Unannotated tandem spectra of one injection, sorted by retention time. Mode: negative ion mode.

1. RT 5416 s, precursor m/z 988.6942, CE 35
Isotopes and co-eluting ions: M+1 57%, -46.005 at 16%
mz:407.223 int:46
mz:452.314 int:32
mz:486.766 int:23
mz:556.567 int:60
mz:739.091 int:58
mz:744.334 int:27
mz:850.846 int:66
mz:896.318 int:68
mz:946.325 int:100
mz:950.619 int:47

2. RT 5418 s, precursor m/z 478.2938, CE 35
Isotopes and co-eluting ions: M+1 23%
mz:196.007 int:1
mz:281.297 int:100

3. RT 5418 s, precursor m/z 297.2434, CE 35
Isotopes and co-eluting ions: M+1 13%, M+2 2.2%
mz:139.091 int:2
mz:141.138 int:2
mz:169.165 int:17
mz:171.112 int:7
mz:183.113 int:13
mz:185.054 int:54
mz:197.108 int:11
mz:251.310 int:5
mz:253.253 int:4
mz:279.229 int:100

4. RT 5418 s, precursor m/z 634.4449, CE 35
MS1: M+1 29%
mz:199.253 int:100
mz:227.262 int:2
mz:279.229 int:2
mz:396.378 int:3
mz:434.421 int:3
mz:452.438 int:40
mz:522.295 int:4
mz:590.663 int:2
mz:615.433 int:4
mz:616.582 int:3

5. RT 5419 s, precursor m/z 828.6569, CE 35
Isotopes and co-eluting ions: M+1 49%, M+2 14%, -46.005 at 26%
mz:259.217 int:4
mz:311.361 int:6
mz:454.222 int:3
mz:480.480 int:2
mz:598.319 int:3
mz:665.862 int:3
mz:728.215 int:2
mz:753.517 int:3
mz:782.612 int:100
mz:792.436 int:10

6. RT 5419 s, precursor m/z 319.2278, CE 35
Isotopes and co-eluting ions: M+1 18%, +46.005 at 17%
mz:114.980 int:9
mz:123.126 int:1
mz:203.256 int:3
mz:205.090 int:4
mz:231.193 int:1
mz:245.306 int:4
mz:247.281 int:2
mz:257.253 int:35
mz:273.338 int:4
mz:301.234 int:100

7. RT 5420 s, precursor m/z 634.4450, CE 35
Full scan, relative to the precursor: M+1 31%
mz:199.125 int:100
mz:255.250 int:95
mz:378.244 int:3
mz:396.310 int:2
mz:424.272 int:3
mz:434.347 int:6
mz:452.414 int:50
mz:554.350 int:1
mz:598.579 int:4
mz:616.517 int:2

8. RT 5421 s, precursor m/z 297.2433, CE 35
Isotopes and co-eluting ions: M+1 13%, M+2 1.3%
mz:116.000 int:12
mz:169.120 int:11
mz:171.153 int:6
mz:183.112 int:12
mz:185.050 int:98
mz:186.163 int:13
mz:197.165 int:7
mz:254.247 int:5
mz:279.285 int:100
mz:280.299 int:22

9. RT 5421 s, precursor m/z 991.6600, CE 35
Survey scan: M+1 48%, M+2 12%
mz:367.378 int:6
mz:485.190 int:9
mz:623.293 int:17
mz:644.958 int:26
mz:652.871 int:22
mz:689.592 int:7
mz:734.675 int:5
mz:825.557 int:7
mz:829.291 int:11
mz:945.354 int:100

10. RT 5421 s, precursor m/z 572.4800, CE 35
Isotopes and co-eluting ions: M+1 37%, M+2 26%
mz:179.866 int:15
mz:485.293 int:100
mz:504.457 int:16
mz:507.754 int:21
mz:522.571 int:26
mz:528.361 int:22
mz:534.317 int:51
mz:536.400 int:67
mz:554.244 int:34
mz:555.525 int:22

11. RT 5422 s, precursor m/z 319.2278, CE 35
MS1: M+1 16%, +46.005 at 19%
mz:115.035 int:14
mz:203.173 int:3
mz:205.259 int:3
mz:207.127 int:3
mz:245.262 int:4
mz:247.231 int:2
mz:257.238 int:36
mz:259.241 int:2
mz:273.255 int:4
mz:301.288 int:100

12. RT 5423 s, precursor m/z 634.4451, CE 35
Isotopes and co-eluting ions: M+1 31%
mz:199.105 int:92
mz:227.242 int:7
mz:255.316 int:100
mz:297.230 int:8
mz:298.174 int:1
mz:391.454 int:2
mz:452.411 int:40
mz:521.524 int:1
mz:522.638 int:5
mz:617.447 int:1

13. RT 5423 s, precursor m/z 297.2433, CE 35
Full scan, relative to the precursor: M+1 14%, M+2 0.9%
mz:116.074 int:5
mz:169.084 int:5
mz:171.196 int:4
mz:183.145 int:8
mz:185.075 int:100
mz:186.164 int:13
mz:197.156 int:4
mz:251.277 int:3
mz:279.302 int:70
mz:280.286 int:17

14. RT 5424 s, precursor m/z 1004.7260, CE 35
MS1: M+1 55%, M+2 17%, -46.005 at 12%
mz:340.344 int:37
mz:355.222 int:37
mz:503.313 int:30
mz:667.321 int:18
mz:681.374 int:14
mz:704.054 int:25
mz:824.895 int:23
mz:917.129 int:56
mz:968.364 int:100

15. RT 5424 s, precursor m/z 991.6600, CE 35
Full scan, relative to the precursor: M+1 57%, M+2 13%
mz:296.978 int:12
mz:367.828 int:7
mz:563.219 int:13
mz:585.785 int:5
mz:635.203 int:7
mz:689.281 int:11
mz:780.313 int:12
mz:872.890 int:6
mz:945.232 int:100
mz:947.524 int:8

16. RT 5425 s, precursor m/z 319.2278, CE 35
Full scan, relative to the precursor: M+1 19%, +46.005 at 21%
mz:114.951 int:9
mz:163.043 int:2
mz:205.067 int:5
mz:207.048 int:4
mz:231.035 int:2
mz:245.245 int:4
mz:259.138 int:1
mz:275.282 int:10
mz:283.219 int:1
mz:301.269 int:100

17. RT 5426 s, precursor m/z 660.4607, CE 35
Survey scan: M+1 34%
mz:199.207 int:51
mz:227.155 int:19
mz:281.286 int:100
mz:378.256 int:1
mz:396.293 int:7
mz:424.320 int:5
mz:450.358 int:2
mz:460.399 int:3
mz:478.394 int:22
mz:592.241 int:2

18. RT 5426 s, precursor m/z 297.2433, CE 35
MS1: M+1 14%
mz:116.021 int:3
mz:169.194 int:2
mz:171.147 int:3
mz:183.184 int:6
mz:185.058 int:100
mz:186.199 int:14
mz:197.163 int:1
mz:251.305 int:3
mz:279.218 int:49
mz:280.292 int:16

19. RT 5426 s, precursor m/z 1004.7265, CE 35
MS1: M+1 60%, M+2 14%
mz:482.411 int:21
mz:647.532 int:21
mz:648.228 int:100
mz:739.608 int:15
mz:853.523 int:19
mz:922.768 int:49
mz:940.831 int:27
mz:946.446 int:84
mz:949.940 int:47
mz:985.396 int:14

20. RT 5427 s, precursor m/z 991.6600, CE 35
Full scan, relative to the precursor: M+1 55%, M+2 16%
mz:422.696 int:20
mz:635.234 int:24
mz:649.629 int:40
mz:689.259 int:29
mz:714.433 int:20
mz:829.828 int:24
mz:904.745 int:20
mz:931.001 int:19
mz:944.882 int:92
mz:945.505 int:100

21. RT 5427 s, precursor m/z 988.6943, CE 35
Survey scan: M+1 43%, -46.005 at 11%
mz:564.170 int:22
mz:645.273 int:22
mz:729.902 int:30
mz:744.170 int:51
mz:770.718 int:22
mz:944.236 int:27
mz:949.459 int:71
mz:951.638 int:28
mz:966.919 int:100

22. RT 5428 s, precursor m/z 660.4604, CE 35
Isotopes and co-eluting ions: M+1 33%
mz:199.132 int:39
mz:227.226 int:12
mz:253.186 int:38
mz:281.271 int:100
mz:378.235 int:2
mz:396.429 int:5
mz:450.326 int:2
mz:460.481 int:3
mz:478.420 int:24
mz:617.461 int:1

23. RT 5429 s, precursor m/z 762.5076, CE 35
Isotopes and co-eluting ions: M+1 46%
mz:253.225 int:3
mz:277.338 int:4
mz:279.328 int:100
mz:303.360 int:78
mz:305.274 int:5
mz:329.380 int:19
mz:476.349 int:11
mz:500.421 int:9
mz:702.679 int:3
mz:744.435 int:3

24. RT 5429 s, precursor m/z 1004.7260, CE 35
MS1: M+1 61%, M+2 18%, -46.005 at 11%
mz:485.250 int:21
mz:700.420 int:10
mz:718.510 int:22
mz:898.623 int:18
mz:928.578 int:36
mz:944.301 int:100
mz:968.679 int:38

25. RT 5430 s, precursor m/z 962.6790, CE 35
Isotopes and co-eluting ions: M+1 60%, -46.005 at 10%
mz:319.142 int:85
mz:339.208 int:100
mz:380.349 int:30
mz:457.472 int:40
mz:586.501 int:43
mz:721.454 int:67
mz:800.674 int:38
mz:843.949 int:45
mz:868.415 int:61
mz:924.298 int:38

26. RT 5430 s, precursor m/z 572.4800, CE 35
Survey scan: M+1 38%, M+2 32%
mz:213.017 int:18
mz:312.041 int:7
mz:436.328 int:17
mz:485.197 int:100
mz:522.426 int:14
mz:528.254 int:11
mz:534.040 int:34
mz:536.177 int:26
mz:541.208 int:21
mz:554.389 int:28

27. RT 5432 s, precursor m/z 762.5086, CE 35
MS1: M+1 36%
mz:259.225 int:6
mz:277.340 int:3
mz:279.344 int:100
mz:285.356 int:5
mz:303.368 int:82
mz:305.282 int:2
mz:329.300 int:25
mz:450.218 int:4
mz:476.497 int:11
mz:500.376 int:13

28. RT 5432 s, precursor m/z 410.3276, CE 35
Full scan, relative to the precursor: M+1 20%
mz:130.070 int:100
mz:153.106 int:2
mz:167.104 int:2
mz:254.287 int:21
mz:325.040 int:1
mz:352.977 int:2
mz:364.261 int:4
mz:365.328 int:2
mz:391.291 int:4
mz:392.422 int:20

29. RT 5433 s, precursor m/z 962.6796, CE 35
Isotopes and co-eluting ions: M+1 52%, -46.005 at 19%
mz:606.455 int:26
mz:636.955 int:14
mz:738.578 int:100
mz:761.855 int:44
mz:781.449 int:38
mz:797.579 int:32
mz:900.693 int:76
mz:904.679 int:40
mz:926.682 int:48
mz:944.616 int:13

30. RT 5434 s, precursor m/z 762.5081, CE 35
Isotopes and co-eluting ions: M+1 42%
mz:253.150 int:5
mz:259.186 int:3
mz:279.351 int:100
mz:450.362 int:6
mz:458.297 int:3
mz:476.397 int:13
mz:500.299 int:10
mz:701.549 int:3
mz:702.525 int:2
mz:744.374 int:3

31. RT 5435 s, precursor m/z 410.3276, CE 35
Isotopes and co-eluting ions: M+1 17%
mz:130.075 int:100
mz:167.088 int:1
mz:226.134 int:2
mz:238.303 int:2
mz:254.295 int:32
mz:288.864 int:1
mz:298.224 int:2
mz:366.287 int:6
mz:391.374 int:7
mz:392.464 int:19

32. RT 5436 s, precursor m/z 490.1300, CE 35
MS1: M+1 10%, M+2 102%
mz:452.185 int:1
mz:454.182 int:100
mz:455.354 int:2

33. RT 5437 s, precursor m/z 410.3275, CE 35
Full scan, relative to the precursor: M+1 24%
mz:130.062 int:100
mz:254.307 int:27
mz:298.215 int:2
mz:348.377 int:3
mz:351.151 int:1
mz:364.131 int:1
mz:366.424 int:5
mz:389.352 int:2
mz:391.385 int:4
mz:392.458 int:16

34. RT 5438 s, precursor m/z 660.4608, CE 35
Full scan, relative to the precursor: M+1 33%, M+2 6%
mz:199.151 int:54
mz:200.152 int:12
mz:227.215 int:19
mz:253.286 int:27
mz:254.233 int:10
mz:281.289 int:100
mz:396.217 int:5
mz:424.426 int:5
mz:478.369 int:17
mz:479.344 int:16

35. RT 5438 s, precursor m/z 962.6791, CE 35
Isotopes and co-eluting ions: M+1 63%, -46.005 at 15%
mz:727.889 int:100
mz:758.767 int:20
mz:882.412 int:27
mz:898.738 int:26
mz:899.638 int:32
mz:902.350 int:37
mz:903.891 int:20
mz:916.303 int:24
mz:926.804 int:38
mz:944.064 int:19

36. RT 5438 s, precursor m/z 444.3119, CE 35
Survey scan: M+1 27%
mz:146.968 int:20
mz:164.075 int:100
mz:184.089 int:17
mz:288.312 int:22
mz:387.391 int:22
mz:388.334 int:5
mz:389.364 int:8
mz:408.030 int:4
mz:425.401 int:4
mz:426.475 int:10

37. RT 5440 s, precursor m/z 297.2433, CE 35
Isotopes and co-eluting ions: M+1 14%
mz:167.109 int:1
mz:171.090 int:2
mz:183.101 int:2
mz:185.052 int:100
mz:279.229 int:39

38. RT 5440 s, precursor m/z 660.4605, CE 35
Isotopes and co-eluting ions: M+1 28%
mz:199.203 int:42
mz:227.188 int:13
mz:253.305 int:37
mz:254.311 int:11
mz:281.299 int:100
mz:396.411 int:5
mz:424.320 int:4
mz:450.328 int:4
mz:478.504 int:12
mz:479.498 int:9

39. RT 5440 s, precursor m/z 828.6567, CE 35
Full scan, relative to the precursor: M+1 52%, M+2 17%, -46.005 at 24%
mz:370.039 int:3
mz:394.028 int:5
mz:436.319 int:5
mz:454.463 int:7
mz:559.160 int:2
mz:665.625 int:4
mz:760.766 int:11
mz:767.715 int:3
mz:771.331 int:2
mz:782.568 int:100

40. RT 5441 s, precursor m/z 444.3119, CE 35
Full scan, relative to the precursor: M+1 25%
mz:146.987 int:27
mz:163.991 int:100
mz:184.197 int:24
mz:288.202 int:16
mz:382.450 int:3
mz:387.476 int:23
mz:388.474 int:8
mz:389.400 int:3
mz:425.327 int:5
mz:426.407 int:8

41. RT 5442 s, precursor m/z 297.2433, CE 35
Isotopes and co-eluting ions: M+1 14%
mz:171.071 int:1
mz:183.053 int:2
mz:185.052 int:100
mz:279.260 int:40

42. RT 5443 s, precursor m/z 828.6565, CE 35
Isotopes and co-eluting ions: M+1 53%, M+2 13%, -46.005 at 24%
mz:340.131 int:3
mz:457.477 int:3
mz:493.530 int:2
mz:682.499 int:2
mz:716.694 int:2
mz:754.352 int:2
mz:760.542 int:2
mz:782.492 int:100
mz:783.103 int:5
mz:791.982 int:6

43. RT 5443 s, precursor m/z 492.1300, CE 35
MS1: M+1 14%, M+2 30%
mz:295.307 int:1
mz:446.127 int:3
mz:454.204 int:49
mz:455.296 int:23
mz:456.209 int:100
mz:457.224 int:2
mz:473.839 int:1
mz:475.542 int:1

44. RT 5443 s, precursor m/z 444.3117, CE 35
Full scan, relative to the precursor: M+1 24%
mz:146.890 int:18
mz:164.016 int:100
mz:184.057 int:23
mz:288.135 int:19
mz:296.277 int:5
mz:388.477 int:12
mz:389.459 int:5
mz:399.374 int:6
mz:425.650 int:5
mz:426.450 int:7

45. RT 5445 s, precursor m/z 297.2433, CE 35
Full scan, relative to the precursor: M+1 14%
mz:167.075 int:1
mz:171.119 int:3
mz:183.048 int:3
mz:185.073 int:100
mz:253.289 int:2
mz:279.276 int:42

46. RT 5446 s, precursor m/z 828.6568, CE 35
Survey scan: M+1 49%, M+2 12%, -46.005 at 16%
mz:549.462 int:3
mz:622.556 int:4
mz:753.905 int:3
mz:766.378 int:5
mz:782.128 int:6
mz:782.730 int:100
mz:783.802 int:3
mz:790.367 int:4
mz:792.213 int:4
mz:810.377 int:3

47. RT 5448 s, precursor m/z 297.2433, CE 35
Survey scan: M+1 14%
mz:171.093 int:2
mz:183.230 int:2
mz:185.096 int:100
mz:186.110 int:13
mz:251.264 int:2
mz:279.257 int:39
mz:280.253 int:9

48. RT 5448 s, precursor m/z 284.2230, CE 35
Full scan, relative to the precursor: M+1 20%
mz:83.972 int:3
mz:127.045 int:2
mz:211.914 int:3
mz:238.228 int:2
mz:239.179 int:8
mz:240.173 int:98
mz:243.167 int:3
mz:246.071 int:8
mz:247.056 int:3
mz:267.178 int:100

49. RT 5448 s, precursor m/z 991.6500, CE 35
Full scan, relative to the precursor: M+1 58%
mz:367.355 int:11
mz:781.544 int:6
mz:829.117 int:5
mz:836.561 int:6
mz:854.878 int:5
mz:877.411 int:9
mz:902.436 int:8
mz:931.080 int:6
mz:945.360 int:100
mz:947.107 int:11

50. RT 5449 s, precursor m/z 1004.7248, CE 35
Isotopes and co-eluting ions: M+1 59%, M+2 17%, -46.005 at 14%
mz:554.199 int:37
mz:579.687 int:27
mz:594.302 int:46
mz:681.330 int:17
mz:761.642 int:56
mz:774.465 int:34
mz:815.338 int:22
mz:876.326 int:22
mz:969.950 int:17
mz:985.981 int:100

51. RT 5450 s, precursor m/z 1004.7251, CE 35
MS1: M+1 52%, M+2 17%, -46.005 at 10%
mz:493.307 int:36
mz:552.639 int:73
mz:634.220 int:31
mz:684.564 int:19
mz:695.126 int:34
mz:773.267 int:59
mz:918.742 int:26
mz:942.026 int:28
mz:968.310 int:100
mz:986.155 int:44

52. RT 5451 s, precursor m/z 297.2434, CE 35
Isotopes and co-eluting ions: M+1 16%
mz:167.076 int:1
mz:169.074 int:1
mz:171.063 int:3
mz:183.174 int:2
mz:185.086 int:100
mz:186.138 int:15
mz:253.304 int:2
mz:279.277 int:41
mz:280.263 int:9

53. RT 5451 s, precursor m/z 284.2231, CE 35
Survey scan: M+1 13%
mz:130.091 int:17
mz:209.224 int:15
mz:220.191 int:5
mz:223.143 int:7
mz:241.046 int:6
mz:247.916 int:12
mz:249.039 int:3
mz:266.038 int:36
mz:267.042 int:100
mz:268.895 int:4

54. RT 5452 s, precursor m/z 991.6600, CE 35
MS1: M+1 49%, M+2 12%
mz:397.148 int:6
mz:488.336 int:8
mz:622.541 int:6
mz:635.526 int:8
mz:828.364 int:6
mz:891.717 int:5
mz:917.815 int:6
mz:933.691 int:9
mz:945.329 int:100
mz:957.629 int:9

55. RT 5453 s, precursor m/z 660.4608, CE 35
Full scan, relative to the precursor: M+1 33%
mz:199.241 int:39
mz:253.189 int:40
mz:281.353 int:100
mz:396.382 int:11
mz:424.314 int:4
mz:450.260 int:1
mz:460.491 int:1
mz:478.464 int:17
mz:642.204 int:3

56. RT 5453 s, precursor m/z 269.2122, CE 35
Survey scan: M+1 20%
mz:88.952 int:11
mz:99.068 int:7
mz:136.885 int:11
mz:197.220 int:23
mz:209.248 int:47
mz:221.228 int:6
mz:223.143 int:53
mz:225.219 int:70
mz:239.218 int:6
mz:251.230 int:100

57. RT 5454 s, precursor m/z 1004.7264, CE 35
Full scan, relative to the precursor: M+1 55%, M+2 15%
mz:839.768 int:37
mz:914.366 int:14
mz:959.090 int:67
mz:966.204 int:82
mz:968.804 int:100
mz:986.936 int:71

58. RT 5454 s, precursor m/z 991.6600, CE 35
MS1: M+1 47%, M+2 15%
mz:529.262 int:17
mz:661.297 int:23
mz:689.269 int:28
mz:828.434 int:24
mz:897.178 int:9
mz:923.169 int:24
mz:941.303 int:9
mz:944.830 int:44
mz:945.552 int:100
mz:954.742 int:9

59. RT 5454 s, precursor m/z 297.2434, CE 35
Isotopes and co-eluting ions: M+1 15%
mz:156.992 int:2
mz:167.137 int:2
mz:169.122 int:2
mz:171.139 int:2
mz:183.193 int:2
mz:185.101 int:100
mz:186.099 int:14
mz:251.311 int:3
mz:279.259 int:48
mz:280.305 int:13

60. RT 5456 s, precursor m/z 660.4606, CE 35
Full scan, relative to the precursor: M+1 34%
mz:199.178 int:45
mz:227.232 int:20
mz:253.296 int:41
mz:281.352 int:100
mz:378.346 int:3
mz:396.391 int:9
mz:424.362 int:4
mz:460.377 int:4
mz:478.322 int:29
mz:592.377 int:2

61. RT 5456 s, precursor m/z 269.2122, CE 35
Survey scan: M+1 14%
mz:88.952 int:10
mz:197.168 int:27
mz:209.227 int:41
mz:211.156 int:15
mz:213.141 int:14
mz:233.085 int:8
mz:239.194 int:8
mz:241.040 int:14
mz:250.135 int:40
mz:251.242 int:100

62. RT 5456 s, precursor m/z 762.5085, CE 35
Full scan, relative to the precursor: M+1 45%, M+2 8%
mz:253.310 int:5
mz:279.277 int:100
mz:303.265 int:72
mz:329.346 int:21
mz:450.350 int:9
mz:476.383 int:18
mz:477.084 int:3
mz:482.408 int:3
mz:500.442 int:11
mz:726.494 int:4

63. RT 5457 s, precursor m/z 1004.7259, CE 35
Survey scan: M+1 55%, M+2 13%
mz:520.179 int:100
mz:720.560 int:62
mz:958.120 int:50

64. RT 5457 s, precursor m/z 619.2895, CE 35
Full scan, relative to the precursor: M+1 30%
mz:222.996 int:23
mz:241.144 int:41
mz:298.342 int:17
mz:315.141 int:100
mz:327.269 int:10
mz:333.025 int:15
mz:439.338 int:13
mz:527.216 int:15
mz:582.494 int:13
mz:601.255 int:6

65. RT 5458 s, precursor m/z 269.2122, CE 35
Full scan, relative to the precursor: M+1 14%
mz:88.872 int:14
mz:113.096 int:4
mz:179.192 int:4
mz:196.997 int:3
mz:209.126 int:36
mz:213.175 int:5
mz:225.228 int:29
mz:249.248 int:7
mz:251.237 int:100
mz:252.308 int:4

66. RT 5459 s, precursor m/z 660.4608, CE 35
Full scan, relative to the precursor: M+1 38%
mz:199.219 int:100
mz:227.241 int:30
mz:253.299 int:73
mz:378.346 int:4
mz:424.321 int:16
mz:450.471 int:6
mz:460.452 int:4
mz:478.438 int:65
mz:591.902 int:5
mz:642.614 int:5

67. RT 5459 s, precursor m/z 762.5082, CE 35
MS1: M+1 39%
mz:253.176 int:10
mz:279.345 int:100
mz:303.305 int:68
mz:329.322 int:36
mz:450.414 int:4
mz:476.426 int:22
mz:500.348 int:13
mz:694.419 int:5
mz:702.715 int:4
mz:726.551 int:5

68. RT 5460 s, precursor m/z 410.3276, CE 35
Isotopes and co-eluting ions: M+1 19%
mz:129.998 int:100
mz:166.997 int:4
mz:226.126 int:7
mz:254.294 int:45
mz:348.657 int:2
mz:364.176 int:10
mz:365.425 int:6
mz:366.282 int:11
mz:374.886 int:2
mz:391.403 int:6

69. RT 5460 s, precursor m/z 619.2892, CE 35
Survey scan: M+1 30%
mz:223.069 int:19
mz:241.141 int:26
mz:259.279 int:12
mz:303.287 int:73
mz:315.117 int:100
mz:333.233 int:14
mz:527.136 int:11
mz:565.158 int:11
mz:573.110 int:9
mz:600.547 int:10

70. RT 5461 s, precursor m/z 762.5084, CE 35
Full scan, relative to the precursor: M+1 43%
mz:253.164 int:9
mz:259.299 int:3
mz:279.276 int:100
mz:301.702 int:3
mz:303.330 int:85
mz:450.342 int:9
mz:476.343 int:9
mz:492.135 int:2
mz:500.340 int:18
mz:744.436 int:4

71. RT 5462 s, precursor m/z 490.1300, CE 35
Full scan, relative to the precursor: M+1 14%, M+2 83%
mz:452.206 int:3
mz:454.204 int:100

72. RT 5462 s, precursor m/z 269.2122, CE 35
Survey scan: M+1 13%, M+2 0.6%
mz:89.109 int:17
mz:200.112 int:10
mz:210.129 int:42
mz:216.210 int:12
mz:224.150 int:59
mz:225.190 int:70
mz:226.192 int:40
mz:239.877 int:10
mz:242.749 int:12
mz:252.127 int:100

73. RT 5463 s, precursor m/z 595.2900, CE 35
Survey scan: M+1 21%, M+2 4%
mz:223.033 int:33
mz:241.097 int:80
mz:279.283 int:41
mz:315.147 int:100
mz:333.135 int:13
mz:335.272 int:8
mz:527.223 int:14
mz:549.239 int:7
mz:551.358 int:7
mz:577.477 int:18

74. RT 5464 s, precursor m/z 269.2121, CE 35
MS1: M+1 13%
mz:164.059 int:20
mz:171.162 int:20
mz:205.850 int:39
mz:209.160 int:32
mz:210.185 int:85
mz:224.811 int:100
mz:226.205 int:88
mz:239.725 int:25
mz:250.154 int:34
mz:252.285 int:82

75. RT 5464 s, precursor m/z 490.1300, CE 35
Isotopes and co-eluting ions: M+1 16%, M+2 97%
mz:452.301 int:2
mz:454.194 int:100
mz:455.309 int:2

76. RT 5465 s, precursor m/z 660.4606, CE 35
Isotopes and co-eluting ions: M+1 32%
mz:199.214 int:42
mz:200.162 int:9
mz:227.168 int:18
mz:228.151 int:8
mz:253.240 int:43
mz:254.282 int:18
mz:281.297 int:100
mz:396.403 int:7
mz:478.339 int:22
mz:479.387 int:9

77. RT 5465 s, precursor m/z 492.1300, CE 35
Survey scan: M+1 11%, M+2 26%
mz:454.252 int:48
mz:455.369 int:18
mz:456.246 int:100
mz:457.313 int:1

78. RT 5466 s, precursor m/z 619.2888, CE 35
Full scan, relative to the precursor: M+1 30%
mz:186.985 int:5
mz:222.926 int:27
mz:241.004 int:40
mz:303.275 int:63
mz:315.057 int:100
mz:333.171 int:11
mz:439.279 int:19
mz:465.300 int:5
mz:529.342 int:5
mz:601.399 int:8

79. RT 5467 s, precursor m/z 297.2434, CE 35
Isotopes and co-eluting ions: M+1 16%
mz:139.098 int:2
mz:155.124 int:3
mz:167.122 int:4
mz:169.138 int:15
mz:171.118 int:10
mz:183.036 int:11
mz:185.072 int:100
mz:251.293 int:5
mz:253.282 int:7
mz:279.269 int:96

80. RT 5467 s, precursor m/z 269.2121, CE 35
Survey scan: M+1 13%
mz:97.944 int:8
mz:202.061 int:18
mz:210.169 int:64
mz:213.891 int:44
mz:225.269 int:100
mz:225.951 int:40
mz:228.876 int:9
mz:235.087 int:17
mz:251.245 int:90
mz:252.172 int:62

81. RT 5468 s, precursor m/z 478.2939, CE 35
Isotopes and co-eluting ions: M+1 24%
mz:196.044 int:1
mz:281.259 int:100
mz:442.357 int:1

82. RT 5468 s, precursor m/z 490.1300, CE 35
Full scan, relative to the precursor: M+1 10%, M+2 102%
mz:452.368 int:2
mz:454.241 int:100
mz:455.259 int:2
mz:471.265 int:1

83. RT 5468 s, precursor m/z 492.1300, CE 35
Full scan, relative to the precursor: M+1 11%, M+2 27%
mz:255.232 int:1
mz:295.328 int:2
mz:454.213 int:53
mz:455.434 int:38
mz:456.335 int:100
mz:457.269 int:2
mz:473.333 int:2

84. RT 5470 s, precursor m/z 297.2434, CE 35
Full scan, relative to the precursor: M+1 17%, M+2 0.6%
mz:141.155 int:2
mz:155.048 int:2
mz:157.087 int:2
mz:167.168 int:5
mz:169.098 int:15
mz:171.055 int:9
mz:183.002 int:8
mz:185.048 int:79
mz:197.130 int:2
mz:279.333 int:100

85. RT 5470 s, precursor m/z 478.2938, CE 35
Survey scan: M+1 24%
mz:196.061 int:1
mz:214.137 int:1
mz:281.284 int:100
mz:410.237 int:1

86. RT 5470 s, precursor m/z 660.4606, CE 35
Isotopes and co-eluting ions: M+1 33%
mz:199.197 int:37
mz:227.159 int:21
mz:253.275 int:29
mz:254.270 int:7
mz:281.327 int:100
mz:378.229 int:2
mz:396.276 int:6
mz:478.332 int:18
mz:479.445 int:7
mz:581.800 int:2

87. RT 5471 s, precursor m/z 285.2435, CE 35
mz:127.086 int:6
mz:141.080 int:5
mz:155.087 int:2
mz:239.245 int:45
mz:240.232 int:1
mz:241.212 int:3
mz:267.236 int:100
mz:268.120 int:2
mz:269.253 int:1

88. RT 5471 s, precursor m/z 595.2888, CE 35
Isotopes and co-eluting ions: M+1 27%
mz:223.115 int:33
mz:241.041 int:84
mz:259.059 int:9
mz:279.309 int:32
mz:315.148 int:100
mz:327.352 int:7
mz:333.215 int:9
mz:548.579 int:8
mz:549.436 int:9
mz:577.364 int:9

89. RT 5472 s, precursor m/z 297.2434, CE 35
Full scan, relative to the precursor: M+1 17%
mz:152.950 int:2
mz:155.153 int:3
mz:167.097 int:3
mz:169.092 int:18
mz:171.128 int:9
mz:183.023 int:11
mz:185.140 int:71
mz:251.302 int:4
mz:253.270 int:10
mz:279.257 int:100

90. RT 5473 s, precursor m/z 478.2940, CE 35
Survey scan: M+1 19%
mz:196.056 int:1
mz:281.278 int:100

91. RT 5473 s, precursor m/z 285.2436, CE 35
mz:127.077 int:5
mz:139.078 int:2
mz:141.024 int:9
mz:155.094 int:2
mz:241.243 int:2
mz:267.214 int:100
mz:268.120 int:5
mz:269.135 int:2

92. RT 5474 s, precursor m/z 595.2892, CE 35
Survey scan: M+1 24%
mz:223.047 int:36
mz:241.085 int:52
mz:315.125 int:100
mz:333.203 int:6
mz:540.700 int:6
mz:547.501 int:5
mz:556.410 int:8
mz:558.421 int:9
mz:577.022 int:7
mz:578.543 int:5

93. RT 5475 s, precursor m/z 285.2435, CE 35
mz:126.974 int:6
mz:138.993 int:3
mz:141.146 int:9
mz:155.024 int:2
mz:211.257 int:1
mz:239.220 int:41
mz:241.248 int:3
mz:249.234 int:1
mz:267.202 int:100
mz:268.175 int:3

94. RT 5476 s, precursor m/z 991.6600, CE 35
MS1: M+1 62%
mz:422.812 int:8
mz:632.065 int:9
mz:635.515 int:25
mz:644.782 int:9
mz:699.558 int:12
mz:706.643 int:9
mz:769.340 int:9
mz:878.083 int:15
mz:931.785 int:15
mz:945.279 int:100

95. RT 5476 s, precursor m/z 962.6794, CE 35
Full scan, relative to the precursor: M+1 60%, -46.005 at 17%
mz:519.887 int:30
mz:598.785 int:18
mz:748.441 int:39
mz:818.332 int:24
mz:840.675 int:36
mz:874.778 int:100
mz:875.592 int:42
mz:888.665 int:64
mz:893.996 int:18
mz:918.558 int:12

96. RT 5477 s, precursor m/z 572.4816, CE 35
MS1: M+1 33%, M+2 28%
mz:485.371 int:24
mz:501.386 int:24
mz:513.300 int:30
mz:515.534 int:30
mz:525.844 int:22
mz:528.439 int:34
mz:534.261 int:100
mz:536.332 int:73
mz:555.333 int:33
mz:556.108 int:22

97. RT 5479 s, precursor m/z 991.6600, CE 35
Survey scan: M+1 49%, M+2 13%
mz:406.690 int:10
mz:441.346 int:11
mz:585.632 int:14
mz:702.235 int:12
mz:844.740 int:11
mz:904.656 int:29
mz:933.288 int:35
mz:945.253 int:100
mz:972.440 int:8
mz:973.721 int:27

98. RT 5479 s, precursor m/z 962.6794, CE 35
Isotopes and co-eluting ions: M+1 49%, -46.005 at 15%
mz:443.270 int:85
mz:574.958 int:26
mz:680.396 int:87
mz:692.281 int:77
mz:772.705 int:26
mz:837.522 int:28
mz:902.376 int:100
mz:903.108 int:36
mz:919.538 int:21
mz:944.725 int:93

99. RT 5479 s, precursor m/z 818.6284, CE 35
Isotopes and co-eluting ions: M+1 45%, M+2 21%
mz:347.993 int:5
mz:520.217 int:4
mz:555.483 int:4
mz:620.675 int:9
mz:731.277 int:19
mz:731.886 int:9
mz:758.547 int:4
mz:772.106 int:6
mz:782.608 int:100
mz:800.762 int:8

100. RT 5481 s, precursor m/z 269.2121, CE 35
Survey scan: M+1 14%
mz:95.069 int:9
mz:113.090 int:4
mz:174.965 int:3
mz:182.776 int:5
mz:209.180 int:48
mz:210.991 int:6
mz:230.866 int:15
mz:236.915 int:4
mz:251.189 int:100
mz:253.261 int:2

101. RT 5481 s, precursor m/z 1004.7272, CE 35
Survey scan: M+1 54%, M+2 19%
mz:739.805 int:100
mz:766.486 int:35
mz:888.323 int:30
mz:917.548 int:37
mz:968.759 int:20
mz:982.093 int:40

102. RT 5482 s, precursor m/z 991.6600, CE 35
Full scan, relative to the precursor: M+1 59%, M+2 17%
mz:353.327 int:34
mz:626.561 int:13
mz:666.372 int:29
mz:688.560 int:25
mz:690.643 int:18
mz:860.580 int:18
mz:904.481 int:19
mz:931.864 int:34
mz:945.050 int:100
mz:971.105 int:16

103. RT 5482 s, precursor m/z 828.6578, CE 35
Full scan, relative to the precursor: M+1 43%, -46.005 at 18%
mz:243.076 int:7
mz:331.276 int:6
mz:681.120 int:8
mz:764.162 int:6
mz:767.364 int:7
mz:782.503 int:100
mz:783.969 int:13
mz:788.172 int:5
mz:790.606 int:6
mz:809.947 int:22

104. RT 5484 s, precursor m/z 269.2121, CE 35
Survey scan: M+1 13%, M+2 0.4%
mz:133.028 int:16
mz:197.130 int:8
mz:206.945 int:13
mz:209.162 int:57
mz:223.213 int:46
mz:225.212 int:74
mz:228.023 int:8
mz:233.123 int:3
mz:242.909 int:6
mz:251.286 int:100

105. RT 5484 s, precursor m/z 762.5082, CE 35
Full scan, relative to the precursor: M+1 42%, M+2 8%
mz:253.260 int:16
mz:279.315 int:100
mz:285.359 int:9
mz:305.314 int:3
mz:329.406 int:21
mz:450.343 int:4
mz:476.317 int:22
mz:500.373 int:17
mz:528.621 int:3
mz:701.739 int:3

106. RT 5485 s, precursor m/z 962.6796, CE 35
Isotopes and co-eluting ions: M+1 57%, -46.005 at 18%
mz:636.135 int:49
mz:636.774 int:23
mz:653.523 int:32
mz:832.176 int:47
mz:876.377 int:40
mz:886.153 int:33
mz:894.397 int:100
mz:916.388 int:37
mz:925.001 int:62
mz:926.599 int:80

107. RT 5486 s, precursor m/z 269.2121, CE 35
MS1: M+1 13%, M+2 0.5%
mz:171.155 int:7
mz:197.234 int:16
mz:205.083 int:9
mz:211.079 int:5
mz:223.272 int:6
mz:225.254 int:58
mz:237.067 int:7
mz:241.180 int:6
mz:251.229 int:100
mz:253.256 int:8

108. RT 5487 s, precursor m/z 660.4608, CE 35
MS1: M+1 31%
mz:199.133 int:100
mz:227.217 int:34
mz:253.308 int:70
mz:396.324 int:9
mz:406.244 int:3
mz:424.426 int:9
mz:478.348 int:63
mz:617.624 int:3
mz:641.718 int:3
mz:642.408 int:3

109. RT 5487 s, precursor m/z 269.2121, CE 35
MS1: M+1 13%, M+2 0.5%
mz:183.124 int:12
mz:197.245 int:68
mz:209.218 int:1
mz:225.229 int:100
mz:227.060 int:3
mz:251.233 int:2
mz:253.286 int:35

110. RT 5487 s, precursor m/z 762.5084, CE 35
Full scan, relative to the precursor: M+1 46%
mz:253.263 int:11
mz:279.318 int:100
mz:285.334 int:4
mz:303.319 int:79
mz:329.305 int:8
mz:449.782 int:2
mz:476.349 int:15
mz:500.351 int:6
mz:615.743 int:3
mz:702.629 int:2

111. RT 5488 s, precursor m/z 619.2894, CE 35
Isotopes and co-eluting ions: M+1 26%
mz:223.103 int:25
mz:241.092 int:33
mz:255.223 int:7
mz:303.265 int:68
mz:315.030 int:100
mz:333.206 int:23
mz:439.413 int:11
mz:573.240 int:8
mz:575.547 int:23
mz:600.837 int:11

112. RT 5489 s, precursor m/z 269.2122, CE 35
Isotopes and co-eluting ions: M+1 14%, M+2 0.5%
mz:183.149 int:13
mz:197.179 int:71
mz:225.248 int:100
mz:227.271 int:3
mz:251.240 int:2
mz:253.288 int:39

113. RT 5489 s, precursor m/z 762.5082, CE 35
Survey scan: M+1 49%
mz:253.152 int:9
mz:259.228 int:5
mz:279.323 int:100
mz:285.346 int:3
mz:303.264 int:67
mz:305.347 int:2
mz:329.399 int:16
mz:450.447 int:7
mz:476.425 int:15
mz:500.218 int:12

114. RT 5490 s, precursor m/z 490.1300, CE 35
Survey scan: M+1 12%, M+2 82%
mz:452.355 int:2
mz:454.193 int:100
mz:455.149 int:2

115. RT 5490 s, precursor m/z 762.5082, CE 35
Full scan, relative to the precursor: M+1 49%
mz:259.294 int:10
mz:279.339 int:100
mz:303.353 int:80
mz:305.297 int:3
mz:330.344 int:3
mz:476.264 int:18
mz:477.320 int:5
mz:500.451 int:7
mz:501.587 int:6
mz:745.460 int:8

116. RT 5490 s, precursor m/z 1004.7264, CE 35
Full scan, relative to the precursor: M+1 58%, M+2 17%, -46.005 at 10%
mz:329.146 int:55
mz:392.731 int:55
mz:436.350 int:26
mz:777.190 int:91
mz:845.455 int:100
mz:913.417 int:57
mz:937.678 int:15
mz:969.476 int:43
mz:986.056 int:91
mz:987.480 int:83

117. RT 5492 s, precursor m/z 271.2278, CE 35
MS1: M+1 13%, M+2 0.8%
mz:183.155 int:15
mz:197.169 int:70
mz:225.210 int:100
mz:251.276 int:2
mz:253.286 int:36

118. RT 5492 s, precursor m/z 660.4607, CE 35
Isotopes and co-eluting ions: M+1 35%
mz:199.211 int:53
mz:200.225 int:19
mz:227.278 int:27
mz:228.244 int:4
mz:253.256 int:52
mz:281.306 int:100
mz:282.315 int:41
mz:397.294 int:4
mz:478.336 int:23
mz:479.432 int:16

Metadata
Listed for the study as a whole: food metagenome, blank sample
MS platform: LTQ-FT (Thermo Fisher Scientific)
Sample: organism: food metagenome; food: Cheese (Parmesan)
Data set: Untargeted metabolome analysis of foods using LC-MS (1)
